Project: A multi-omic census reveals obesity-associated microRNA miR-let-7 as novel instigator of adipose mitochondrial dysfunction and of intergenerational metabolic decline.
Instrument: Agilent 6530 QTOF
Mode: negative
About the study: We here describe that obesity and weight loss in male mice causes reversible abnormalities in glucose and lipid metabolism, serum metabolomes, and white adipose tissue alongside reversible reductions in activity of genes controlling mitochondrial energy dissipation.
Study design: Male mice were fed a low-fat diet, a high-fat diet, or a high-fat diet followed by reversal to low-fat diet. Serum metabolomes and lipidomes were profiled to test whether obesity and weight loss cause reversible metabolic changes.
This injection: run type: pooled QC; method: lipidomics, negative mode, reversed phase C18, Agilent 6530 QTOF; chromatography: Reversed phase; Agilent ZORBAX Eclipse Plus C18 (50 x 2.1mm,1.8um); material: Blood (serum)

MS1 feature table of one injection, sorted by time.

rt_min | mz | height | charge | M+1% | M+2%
6.69 | 1117.700 | 3.2e3 | 1 | 69 | 33
6.69 | 797.652 | 2.9e3 | - | - | -
6.69 | 804.612 | 2.1e3 | 1 | 67 | -
6.69 | 283.031 | 1.9e3 | - | - | -
6.69 | 1199.703 | 1.9e3 | 1 | 71 | -
6.69 | 818.589 | 1.3e3 | - | - | -
6.69 | 888.670 | 1.3e3 | - | - | -
6.69 | 1281.705 | 1.1e3 | 1 | 80 | -
6.70 | 626.569 | 2.7e3 | - | - | -
6.70 | 1029.680 | 2.2e3 | 1 | 61 | 26
6.71 | 217.122 | 2.0e3 | - | - | -
6.71 | 225.007 | 1.5e3 | - | - | -
6.71 | 868.635 | 1.5e3 | - | - | -
6.72 | 456.995 | 1.7e3 | - | - | -
6.72 | 253.032 | 1.7e3 | - | - | -
6.72 | 430.157 | 1.2e3 | - | - | -
6.72 | 936.675 | 1.9e3 | 1 | 62 | -
6.72 | 284.267 | 1.3e3 | - | - | -
6.72 | 359.000 | 1.3e3 | - | - | -
6.73 | 650.571 | 3.2e3 | 1 | 56 | -
6.73 | 627.572 | 1.7e3 | - | - | -
6.73 | 297.083 | 1.3e3 | - | - | -
6.73 | 482.151 | 1.2e3 | - | - | -
6.74 | 400.146 | 3.0e3 | - | - | -
6.74 | 223.140 | 1.9e3 | - | - | -
6.74 | 269.247 | 1.4e3 | - | - | -
6.74 | 969.697 | 1.4e3 | - | - | -
6.74 | 101.020 | 1.2e3 | - | - | -
6.75 | 908.654 | 2.8e3 | 1 | 66 | -
6.75 | 422.133 | 2.8e3 | - | - | -
6.75 | 886.694 | 2.6e3 | 1 | 65 | -
6.75 | 862.652 | 2.5e3 | 1 | 72 | 60
6.75 | 940.669 | 2.4e3 | 1 | 70 | -
6.75 | 884.673 | 1.4e3 | 1 | 70 | -
6.75 | 889.675 | 1.4e3 | - | - | -
6.75 | 873.018 | 1.4e3 | - | - | -
6.75 | 475.210 | 1.3e3 | - | - | -
6.76 | 174.003 | 1.3e3 | - | - | -
6.76 | 728.559 | 3.3e3 | 1 | 56 | -
6.76 | 113.072 | 2.6e3 | - | - | -
6.76 | 968.700 | 2.0e3 | - | - | -
6.76 | 832.657 | 1.9e3 | - | - | -
6.76 | 646.552 | 1.4e3 | - | - | -
6.76 | 667.601 | 1.1e3 | - | - | -
6.77 | 610.577 | 2.9e3 | 1 | 50 | -
6.77 | 700.595 | 1.7e3 | 1 | 38 | -
6.77 | 283.035 | 1.6e3 | - | - | -
6.77 | 134.046 | 1.5e3 | - | - | -
6.77 | 382.012 | 1.2e3 | - | - | -
6.78 | 724.570 | 2.5e3 | 1 | 53 | -
6.78 | 912.663 | 1.2e3 | - | - | -
6.79 | 454.118 | 1.2e3 | - | - | -
6.80 | 499.171 | 2.1e3 | - | - | -
6.80 | 174.002 | 1.9e3 | - | - | -
6.80 | 359.000 | 1.6e3 | - | - | -
6.80 | 449.000 | 1.3e3 | - | - | -
6.80 | 138.020 | 1.3e3 | - | - | -
6.80 | 212.100 | 1.1e3 | - | - | -
6.81 | 666.602 | 2.1e3 | - | - | -
6.81 | 225.013 | 1.8e3 | - | - | -
6.81 | 171.101 | 1.3e3 | - | - | -
6.81 | 221.002 | 1.3e3 | - | - | -
6.81 | 219.006 | 1.3e3 | - | - | -
6.81 | 233.032 | 1.2e3 | - | - | -
6.81 | 276.992 | 2.5e3 | - | - | -
6.81 | 859.682 | 1.5e3 | - | - | -
6.81 | 203.027 | 1.4e3 | - | - | -
6.81 | 790.575 | 1.2e3 | 1 | 66 | -
6.81 | 417.036 | 1.1e3 | - | - | -
6.82 | 309.175 | 2.5e3 | - | - | -
6.82 | 101.003 | 2.3e3 | - | - | -
6.82 | 640.584 | 1.2e3 | - | - | -
6.83 | 766.574 | 1.5e3 | 1 | 46 | -
6.83 | 397.226 | 1.4e3 | - | - | -
6.83 | 477.391 | 1.3e3 | - | - | -
6.84 | 376.101 | 2.0e3 | - | - | -
6.84 | 337.228 | 1.5e3 | - | - | -
6.84 | 195.084 | 1.3e3 | - | - | -
6.84 | 447.035 | 1.2e3 | - | - | -
6.85 | 638.573 | 2.1e3 | 1 | 51 | -
6.85 | 812.580 | 1.7e3 | - | - | -
6.85 | 868.624 | 1.5e3 | - | - | -
6.85 | 151.002 | 1.3e3 | - | - | -
6.86 | 197.963 | 1.2e3 | - | - | -
6.86 | 750.570 | 1.2e3 | - | - | -
6.86 | 341.111 | 2.6e3 | - | - | -
6.86 | 155.002 | 2.1e3 | - | - | -
6.86 | 158.938 | 1.3e3 | - | - | -
6.88 | 353.205 | 2.2e3 | - | - | -
6.88 | 422.132 | 2.0e3 | - | - | -
6.88 | 160.975 | 1.3e3 | - | - | -
6.88 | 956.668 | 1.3e3 | - | - | -
6.89 | 623.571 | 2.7e3 | 1 | 49 | -
6.89 | 223.140 | 2.0e3 | - | - | -
6.89 | 221.004 | 1.3e3 | - | - | -
6.89 | 401.137 | 1.3e3 | - | - | -
6.90 | 750.585 | 1.2e3 | - | - | -
6.91 | 695.536 | 2.9e3 | - | - | -
6.91 | 696.606 | 2.6e3 | 1 | 43 | 23
6.92 | 422.139 | 1.7e3 | - | - | -
6.92 | 636.593 | 1.2e3 | 1 | 50 | -
6.92 | 417.033 | 1.1e3 | - | - | -
6.93 | 202.033 | 1.4e3 | - | - | -
6.94 | 580.395 | 2.5e3 | 1 | 56 | -
6.95 | 277.186 | 1.9e3 | - | - | -
6.95 | 664.587 | 1.3e3 | - | - | -
6.95 | 219.003 | 1.3e3 | - | - | -
6.95 | 800.664 | 1.2e3 | - | - | -
6.96 | 906.668 | 1.5e3 | - | - | -
6.96 | 321.002 | 1.4e3 | - | - | -
6.96 | 403.005 | 1.3e3 | - | - | -
6.96 | 1023.696 | 1.3e3 | 1 | 68 | -
6.96 | 217.122 | 2.0e3 | - | - | -
6.96 | 875.682 | 1.9e3 | - | - | -
6.97 | 941.691 | 2.7e3 | - | - | -
6.97 | 858.662 | 2.2e3 | - | - | -
6.97 | 862.596 | 1.5e3 | 1 | 58 | -
6.98 | 421.160 | 1.8e3 | - | - | -
6.98 | 1006.679 | 1.6e3 | 1 | 68 | -
6.98 | 956.695 | 1.5e3 | 1 | 58 | -
6.98 | 234.979 | 1.1e3 | - | - | -
6.99 | 1173.760 | 3.0e3 | 1 | 78 | -
6.99 | 233.030 | 1.6e3 | - | - | -
6.99 | 940.652 | 1.5e3 | - | - | -
6.99 | 896.962 | 1.2e3 | 1 | 71 | -
7.00 | 910.660 | 2.5e3 | 1 | 63 | -
7.00 | 841.634 | 2.0e3 | - | - | -
7.00 | 946.655 | 1.6e3 | 1 | 57 | -
7.00 | 983.013 | 1.5e3 | - | - | -
7.00 | 375.179 | 1.3e3 | - | - | -
7.00 | 883.665 | 1.2e3 | - | - | -
7.00 | 873.022 | 1.2e3 | - | - | -
7.01 | 415.305 | 1.3e3 | - | - | -
7.02 | 882.660 | 2.0e3 | - | - | -
7.02 | 441.000 | 1.1e3 | - | - | -
7.03 | 300.010 | 1.7e3 | - | - | -
7.03 | 850.650 | 1.6e3 | - | - | -
7.03 | 885.683 | 1.2e3 | - | - | -
7.05 | 936.675 | 1.4e3 | 1 | 80 | -
7.05 | 867.650 | 1.4e3 | - | - | -
7.05 | 234.975 | 1.3e3 | - | - | -
7.05 | 812.664 | 2.3e3 | 1 | 49 | -
7.05 | 884.578 | 2.0e3 | 1 | 55 | -
7.06 | 754.575 | 1.9e3 | 1 | 61 | -
7.06 | 884.667 | 1.4e3 | - | - | -
7.06 | 677.528 | 1.2e3 | - | - | -
7.06 | 280.981 | 1.2e3 | - | - | -
7.07 | 223.140 | 1.9e3 | - | - | -
7.08 | 269.089 | 1.6e3 | - | - | -
7.08 | 203.026 | 1.4e3 | - | - | -
7.09 | 721.544 | 2.2e3 | 1 | 53 | -
7.09 | 1647.989 | 1.7e3 | - | - | -
7.09 | 983.007 | 1.6e3 | - | - | -
7.10 | 220.999 | 1.5e3 | - | - | -
7.10 | 653.491 | 1.1e3 | - | - | -
7.10 | 305.215 | 2.2e3 | - | - | -
7.10 | 860.579 | 2.2e3 | 1 | 60 | -
7.10 | 277.184 | 2.2e3 | - | - | -
7.10 | 794.616 | 1.7e3 | - | - | -
7.10 | 269.245 | 1.4e3 | - | - | -
7.10 | 838.594 | 1.3e3 | 1 | 69 | -
7.11 | 150.999 | 1.7e3 | - | - | -
7.11 | 701.534 | 1.4e3 | - | - | -
7.11 | 311.168 | 1.3e3 | - | - | -
7.12 | 374.994 | 2.3e3 | - | - | -
7.12 | 101.001 | 2.1e3 | - | - | -
7.12 | 225.015 | 1.2e3 | - | - | -
7.13 | 159.076 | 1.4e3 | - | - | -
7.13 | 288.020 | 1.3e3 | - | - | -
7.14 | 886.596 | 3.0e3 | 1 | 56 | 24
7.14 | 421.157 | 2.3e3 | - | - | -
7.14 | 358.998 | 1.5e3 | - | - | -
7.14 | 716.595 | 1.4e3 | 1 | 74 | 60
7.14 | 325.182 | 1.2e3 | - | - | -
7.15 | 684.612 | 2.0e3 | 1 | 53 | -
7.15 | 313.080 | 1.5e3 | - | - | -
7.15 | 880.666 | 1.5e3 | 1 | 64 | -
7.15 | 454.118 | 1.2e3 | - | - | -
7.15 | 221.002 | 1.2e3 | - | - | -
7.15 | 624.589 | 1.1e3 | - | - | -
7.15 | 927.691 | 1.1e3 | - | - | -
7.15 | 155.004 | 1.8e3 | - | - | -
7.15 | 944.608 | 1.5e3 | 1 | 59 | -
7.15 | 423.146 | 1.2e3 | - | - | -
7.16 | 738.587 | 1.1e3 | 1 | 56 | -
7.17 | 682.608 | 2.3e3 | 1 | 43 | -
7.17 | 389.290 | 2.1e3 | - | - | -
7.17 | 1026.605 | 1.1e3 | 1 | 81 | -
7.18 | 707.564 | 1.7e3 | - | - | -
7.18 | 297.082 | 1.3e3 | - | - | -
7.18 | 638.574 | 1.2e3 | - | - | -
7.18 | 363.252 | 1.1e3 | - | - | -
7.19 | 592.566 | 2.9e3 | 1 | 51 | -
7.19 | 1197.758 | 1.5e3 | 1 | 75 | 35
7.19 | 195.083 | 1.4e3 | - | - | -
7.19 | 269.243 | 1.1e3 | - | - | -
7.20 | 130.945 | 1.5e3 | - | - | -
7.20 | 683.611 | 1.1e3 | - | - | -
7.21 | 297.080 | 1.3e3 | - | - | -
7.21 | 134.047 | 1.1e3 | - | - | -
